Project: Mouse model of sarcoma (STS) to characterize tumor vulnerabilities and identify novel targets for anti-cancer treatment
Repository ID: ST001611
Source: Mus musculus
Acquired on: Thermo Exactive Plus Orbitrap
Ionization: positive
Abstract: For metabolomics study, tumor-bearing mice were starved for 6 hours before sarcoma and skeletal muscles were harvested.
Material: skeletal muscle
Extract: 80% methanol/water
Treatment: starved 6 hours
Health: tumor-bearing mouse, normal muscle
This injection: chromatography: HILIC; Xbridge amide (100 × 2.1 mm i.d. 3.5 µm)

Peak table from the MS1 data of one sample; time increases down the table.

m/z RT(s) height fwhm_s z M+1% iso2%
181.980 441 2.2e5 7 - - -
141.066 441 2.0e5 7 - - -
306.994 441 1.4e5 5 - - -
330.010 441 1.4e5 5 - - -
291.017 441 1.3e5 16 - - -
399.022 441 1.2e5 14 - - -
188.128 441 9.3e4 7 - - -
241.086 442 4.6e5 6 - - -
84.081 442 3.1e5 5 - - -
491.115 442 2.3e5 5 - - -
166.052 442 1.9e5 14 - - -
207.028 442 1.9e5 5 - - -
223.006 442 1.3e5 5 - - -
230.044 442 1.3e5 7 - - -
279.032 442 1.1e5 5 - - -
200.077 442 9.1e4 5 - - -
253.118 442 9.0e4 6 - - -
263.054 442 7.4e4 8 - - -
792.553 442 4.1e4 17 - - -
167.032 443 3.3e5 5 - - -
286.114 443 3.2e5 6 - - -
274.092 443 2.0e5 6 - - -
82.998 443 1.8e5 14 - - -
321.203 443 1.7e5 6 - - -
216.055 443 1.7e5 5 - - -
88.087 443 7.4e4 6 - - -
203.737 443 6.3e4 5 - - -
242.079 444 3.0e5 5 - - -
198.062 444 3.0e5 6 - - -
302.091 444 2.5e5 6 - - -
82.537 444 1.4e5 20 - - -
360.195 444 9.5e4 8 - - -
117.077 444 7.4e4 6 - - -
112.979 444 7.2e4 12 - - -
170.097 444 6.3e4 19 - - -
235.170 444 6.2e4 21 - - -
256.965 444 5.5e4 10 - - -
94.045 444 5.0e4 13 - - -
178.036 444 3.3e4 21 - - -
197.059 444 2.9e4 7 - - -
100.112 446 1.1e5 17 - - -
469.048 446 1.0e5 11 - - -
200.023 446 7.9e4 12 - - -
155.975 446 7.0e4 12 - - -
157.975 446 4.8e4 12 - - -
169.986 446 4.7e4 10 - - -
185.165 446 4.6e4 5 - - -
267.138 447 3.3e5 6 - - -
267.111 447 2.5e5 6 - - -
144.139 447 1.3e5 16 - - -
327.123 447 8.6e4 5 - - -
346.234 447 5.5e4 6 - - -
240.987 447 4.6e4 8 - - -
84.995 447 4.1e4 10 - - -
588.111 448 4.2e5 6 1 18 -
181.029 448 4.1e5 17 - - -
242.114 448 1.8e5 7 - - -
142.086 448 1.6e5 7 - - -
130.098 448 1.1e5 16 - - -
283.140 448 7.4e4 7 - - -
163.060 448 4.1e4 6 - - -
399.347 448 3.4e4 20 - - -
140.068 449 4.5e5 6 - - -
143.019 449 3.8e5 9 1 10 -
86.096 449 3.1e5 12 - - -
221.042 449 2.6e5 6 - - -
180.087 449 2.4e5 9 - - -
262.552 449 2.2e5 5 - - -
158.997 449 2.1e5 10 - - -
146.165 449 1.7e5 10 - - -
290.077 449 1.4e5 5 - - -
130.123 449 1.3e5 14 - - -
156.042 449 1.2e5 6 - - -
244.080 449 1.1e5 6 - - -
180.979 449 1.1e5 10 - - -
399.081 449 1.0e5 6 - - -
524.096 449 9.4e4 6 - - -
174.124 449 9.0e4 6 - - -
459.102 449 8.3e4 6 - - -
228.233 449 7.4e4 21 - - -
143.995 449 7.2e4 14 - - -
289.120 449 6.5e4 5 - - -
339.060 449 6.0e4 5 - - -
208.133 449 4.8e4 16 - - -
162.149 449 4.3e4 11 - - -
258.998 449 4.0e4 7 - - -
104.107 449 3.7e4 13 - - -
90.526 449 3.3e4 16 - - -
113.107 449 3.0e4 11 - - -
90.091 449 2.9e4 7 - - -
125.026 451 2.6e5 10 - - -
782.569 451 1.6e5 9 1 42 -
99.979 451 1.0e5 15 - - -
175.119 451 1.0e5 7 - - -
184.046 451 1.0e5 14 - - -
161.030 451 8.1e4 10 - - -
249.147 451 7.0e4 5 - - -
159.028 451 6.7e4 6 - - -
177.007 451 6.2e4 9 - - -
329.006 451 5.5e4 14 - - -
244.178 451 5.1e4 6 - - -
313.144 451 4.9e4 24 - - -
327.008 451 4.5e4 14 - - -
147.113 451 3.7e4 10 - - -
129.139 451 3.2e4 6 - - -
103.006 451 3.0e4 12 - - -
217.130 451 2.6e4 5 - - -
344.032 452 4.2e5 5 - - -
99.092 452 4.0e5 15 - - -
116.986 452 3.6e5 15 - - -
666.133 452 3.5e5 5 - - -
115.087 452 3.0e5 7 - - -
102.091 452 2.7e5 23 1 7 -
143.036 452 2.3e5 12 1 9 -
101.008 452 1.9e5 15 - - -
259.092 452 1.8e5 7 - - -
170.012 452 1.6e5 7 - - -
198.038 452 1.6e5 5 - - -
125.107 452 1.5e5 13 - - -
277.090 452 1.4e5 6 - - -
127.050 452 1.4e5 9 - - -
786.165 452 1.3e5 5 - - -
418.157 452 1.2e5 9 - - -
181.109 452 9.9e4 10 - - -
102.968 452 9.5e4 15 - - -
148.133 452 9.2e4 11 - - -
263.073 452 8.6e4 6 - - -
243.176 452 7.5e4 7 - - -
195.125 452 7.0e4 12 - - -
110.071 452 6.5e4 9 - - -
293.064 452 5.5e4 5 - - -
124.007 452 5.2e4 5 - - -
118.082 452 4.7e4 6 - - -
174.113 452 4.2e4 7 - - -
183.062 452 4.0e4 9 - - -
102.009 452 3.6e4 9 - - -
202.057 452 3.4e4 12 - - -
246.170 452 3.4e4 10 - - -
156.150 452 3.3e4 6 - - -
147.048 452 3.0e4 5 - - -
284.099 452 2.9e4 9 - - -
128.082 452 2.7e4 10 - - -
354.285 452 2.7e4 13 - - -
164.074 452 2.6e4 5 - - -
344.091 453 4.1e5 5 - - -
223.001 453 3.9e5 7 - - -
132.066 453 3.3e5 6 - - -
97.028 453 3.1e5 6 - - -
269.125 453 2.8e5 6 - - -
122.081 453 1.8e5 7 - - -
113.000 453 1.8e5 11 - - -
122.027 453 1.7e5 8 - - -
148.097 453 1.6e5 10 - - -
281.004 453 1.6e5 5 - - -
310.114 453 1.5e5 6 - - -
131.118 453 1.1e5 13 - - -
276.048 453 1.0e5 7 - - -
255.109 453 9.9e4 6 - - -
160.046 453 9.6e4 7 - - -
298.097 453 8.5e4 12 - - -
326.066 453 8.4e4 5 - - -
269.161 453 8.3e4 7 - - -
177.033 453 7.9e4 6 - - -
85.076 453 7.7e4 11 - - -
248.097 453 7.5e4 11 - - -
261.145 453 7.1e4 15 - - -
127.123 453 6.7e4 16 - - -
111.055 453 6.6e4 12 - - -
82.014 453 6.5e4 17 - - -
384.036 453 6.5e4 6 - - -
258.109 453 6.2e4 7 - - -
119.019 453 6.2e4 7 - - -
457.112 453 6.0e4 5 - - -
201.016 453 4.8e4 9 - - -
97.991 453 4.8e4 11 - - -
123.041 453 4.8e4 7 - - -
156.077 453 4.2e4 6 - - -
245.150 453 4.2e4 13 - - -
143.118 453 4.2e4 10 - - -
371.316 453 4.1e4 20 - - -
260.088 453 4.0e4 6 - - -
172.097 453 4.0e4 7 - - -
100.024 453 3.8e4 7 - - -
154.045 453 3.7e4 11 - - -
73.076 453 3.4e4 5 - - -
231.134 453 2.8e4 6 - - -
100.971 453 2.7e4 16 - - -
104.992 453 2.5e4 7 - - -
81.045 453 2.5e4 6 - - -
176.023 453 2.5e4 9 - - -
120.102 453 2.5e4 9 - - -
134.997 453 2.2e4 7 - - -
229.011 454 4.0e5 7 - - -
246.038 454 3.9e5 7 - - -
288.075 454 3.7e5 11 - - -
256.093 454 3.1e5 5 - - -
288.065 454 3.1e5 6 - - -
246.145 454 2.0e5 7 - - -
157.061 454 2.0e5 10 - - -
162.113 454 1.4e5 8 - - -
247.129 454 1.2e5 8 - - -
213.124 454 1.1e5 11 - - -
192.087 454 1.0e5 5 - - -
127.033 454 9.4e4 5 - - -
124.087 454 8.9e4 20 - - -
162.076 454 8.8e4 7 - - -
292.103 454 7.3e4 5 - - -
74.060 454 7.3e4 19 - - -
216.123 454 5.7e4 5 - - -
808.583 454 4.0e4 20 - - -
172.153 454 3.8e4 13 - - -
228.135 454 3.7e4 8 - - -
255.145 454 3.6e4 7 - - -
147.077 454 3.2e4 9 - - -
190.108 454 3.2e4 7 - - -
217.118 454 2.7e4 7 - - -
145.076 454 2.6e4 9 - - -
151.097 454 2.6e4 11 - - -
183.044 455 4.8e5 6 - - -
74.071 455 4.6e5 8 - - -
333.087 455 3.7e5 6 - - -
270.065 455 3.0e5 6 - - -
305.098 455 2.9e5 5 - - -
180.069 455 2.9e5 6 - - -
272.126 455 2.9e5 7 - - -
114.091 455 2.7e5 13 - - -
188.128 455 1.5e5 12 - - -
154.017 455 1.4e5 6 - - -
152.048 455 1.2e5 11 - - -
239.114 455 9.8e4 6 - - -
240.098 455 9.7e4 7 - - -
125.000 455 7.6e4 5 - - -
226.082 455 7.1e4 6 - - -
194.103 455 5.4e4 6 - - -
329.145 455 4.6e4 5 - - -
304.060 455 4.1e4 6 - - -
125.071 455 4.1e4 11 - - -
260.080 455 3.9e4 5 - - -
120.091 455 3.8e4 13 - - -
279.159 455 3.5e4 14 - - -
296.145 455 3.3e4 19 - - -
119.083 455 2.7e4 10 - - -
370.052 457 4.6e5 6 - - -
251.070 457 2.2e5 6 - - -
298.036 457 1.9e5 5 - - -
154.134 457 1.5e5 5 - - -
146.093 457 1.4e5 10 - - -
251.995 457 1.3e5 5 - - -
87.016 457 1.2e5 6 - - -
735.573 457 1.2e5 11 1 19 -
75.044 457 1.2e5 5 - - -
72.081 457 1.1e5 5 - - -
236.017 457 1.0e5 5 - - -
386.027 457 9.7e4 5 - - -
255.012 457 9.4e4 5 - - -
349.117 457 9.3e4 7 - - -
810.601 457 9.1e4 13 1 65 -
175.108 457 7.2e4 8 - - -
244.093 457 5.2e4 6 - - -
137.059 457 4.9e4 8 - - -
836.608 457 4.3e4 14 - - -
447.347 457 3.5e4 8 - - -
176.092 457 3.4e4 5 - - -
206.067 457 3.0e4 11 - - -
205.086 457 2.4e4 11 - - -
655.155 458 4.5e5 5 - - -
204.087 458 3.8e5 6 - - -
140.011 458 3.1e5 7 - - -
343.019 458 2.2e5 5 - - -
98.988 458 2.2e5 6 - - -
155.011 458 2.2e5 6 - - -
227.139 458 1.9e5 7 - - -
188.032 458 1.5e5 5 - - -
290.088 458 1.5e5 6 - - -
80.974 458 1.3e5 5 - - -
364.066 458 1.2e5 5 - - -
174.088 458 1.1e5 10 - - -
267.134 458 1.1e5 5 - - -
152.995 458 1.1e5 5 - - -
806.570 458 9.8e4 12 - - -
190.048 458 9.7e4 5 - - -
116.995 458 9.6e4 5 - - -
762.592 458 9.5e4 12 - - -
299.127 458 7.8e4 18 - - -
192.987 458 7.4e4 6 - - -
759.573 458 7.4e4 14 - - -
128.071 458 5.1e4 13 - - -
177.087 458 4.5e4 5 - - -
306.243 458 3.6e4 11 - - -
83.060 458 2.3e4 7 - - -
92.017 459 4.3e5 6 - - -
129.066 459 3.9e5 5 - - -
320.074 459 3.6e5 5 - - -
162.022 459 3.4e5 6 - - -
76.022 459 3.2e5 5 - - -
326.109 459 3.2e5 5 - - -
290.081 459 2.9e5 5 - - -
252.144 459 2.6e5 13 1 14 -
245.059 459 2.5e5 5 - - -
77.022 459 2.3e5 6 - - -
149.058 459 1.9e5 5 - - -
131.034 459 1.7e5 5 - - -
346.047 459 1.6e5 5 - - -
282.041 459 1.5e5 5 - - -
98.981 459 1.4e5 5 - - -
291.065 459 1.4e5 5 - - -
116.017 459 1.1e5 5 - - -
281.154 459 8.9e4 5 - - -
88.022 459 8.4e4 6 - - -
172.119 459 8.0e4 5 - - -
117.066 459 5.8e4 5 - - -
76.020 459 5.7e4 5 - - -
96.044 459 5.4e4 7 - - -
189.087 459 5.3e4 6 - - -
207.098 459 5.0e4 5 - - -
98.060 459 3.7e4 12 - - -
112.023 460 2.5e5 6 - - -
156.990 460 2.5e5 6 - - -
236.149 460 2.3e5 12 - - -
114.055 460 1.7e5 13 - - -
100.076 460 1.5e5 6 - - -
245.107 460 1.3e5 3 - - -
519.053 460 1.0e5 5 - - -
144.066 460 7.1e4 6 - - -
119.035 461 3.1e5 3 - - -
262.069 461 3.0e5 5 - - -
387.011 461 3.0e5 3 - - -
87.262 461 2.3e5 5 - - -
474.070 461 1.7e5 3 - - -
189.124 461 8.7e4 6 - - -
140.995 462 4.7e5 6 - - -
479.140 462 3.8e5 5 - - -
88.039 462 3.2e5 6 - - -
91.052 462 1.3e5 8 - - -
285.129 466 4.7e5 6 - - -
212.035 466 1.1e5 11 - - -
116.011 467 2.5e5 6 - - -
71.063 467 7.4e4 8 - - -
118.061 468 1.8e5 6 - - -
214.067 468 1.8e5 8 - - -
177.033 468 1.7e5 6 - - -
230.045 468 1.5e5 10 - - -
489.115 470 4.4e5 6 - - -
392.095 470 3.7e5 6 - - -
233.132 470 2.9e5 7 - - -
103.039 470 2.9e5 5 - - -
414.089 470 2.8e5 7 - - -
542.069 470 1.2e5 5 - - -
300.192 470 9.8e4 5 - - -
422.036 470 5.4e4 6 - - -
688.066 472 4.7e5 5 - - -
171.005 472 4.5e5 8 - - -
140.011 472 4.2e5 6 - - -
204.123 472 3.4e5 14 - - -
146.093 472 3.1e5 7 - - -
144.102 472 2.7e5 3 - - -
179.011 472 2.6e5 5 - - -
100.989 472 2.6e5 7 - - -
386.052 472 1.9e5 6 - - -
341.003 472 1.8e5 6 - - -
394.075 472 1.8e5 3 - - -
324.059 472 1.4e5 13 - - -
112.051 472 1.4e5 18 - - -
183.005 472 1.3e5 5 - - -
80.974 472 1.3e5 6 - - -
260.054 472 1.3e5 7 - - -
405.010 472 1.2e5 7 - - -
122.984 472 1.1e5 7 - - -
467.035 472 9.9e4 3 - - -
236.149 472 8.9e4 6 - - -
292.114 472 7.4e4 5 - - -
190.144 473 2.6e5 8 - - -
447.068 473 1.9e5 5 - - -
374.016 473 1.5e5 6 - - -
601.034 473 1.5e5 5 - - -
205.082 473 1.5e5 5 - - -
358.039 473 1.4e5 5 - - -
217.130 473 1.4e5 6 - - -
559.014 473 1.4e5 5 - - -
396.961 473 1.1e5 6 - - -
138.049 473 1.0e5 6 - - -
222.985 473 1.0e5 5 - - -
408.090 473 1.0e5 5 - - -
761.588 473 9.0e4 27 - - -
349.073 473 8.4e4 16 - - -
83.060 473 6.9e4 6 - - -
306.243 473 2.6e4 10 - - -
191.066 474 2.2e5 5 - - -
158.030 474 1.4e5 7 - - -
174.008 474 1.3e5 7 - - -
298.984 474 9.5e4 8 - - -
404.026 474 7.8e4 7 - - -
340.011 474 7.5e4 7 - - -
72.080 474 6.1e4 3 - - -
248.097 474 4.9e4 9 - - -
106.111 475 2.0e5 13 - - -
231.170 475 1.7e5 6 - - -
170.071 475 8.3e4 16 - - -
241.011 475 7.6e4 10 - - -
324.033 475 7.5e4 6 - - -
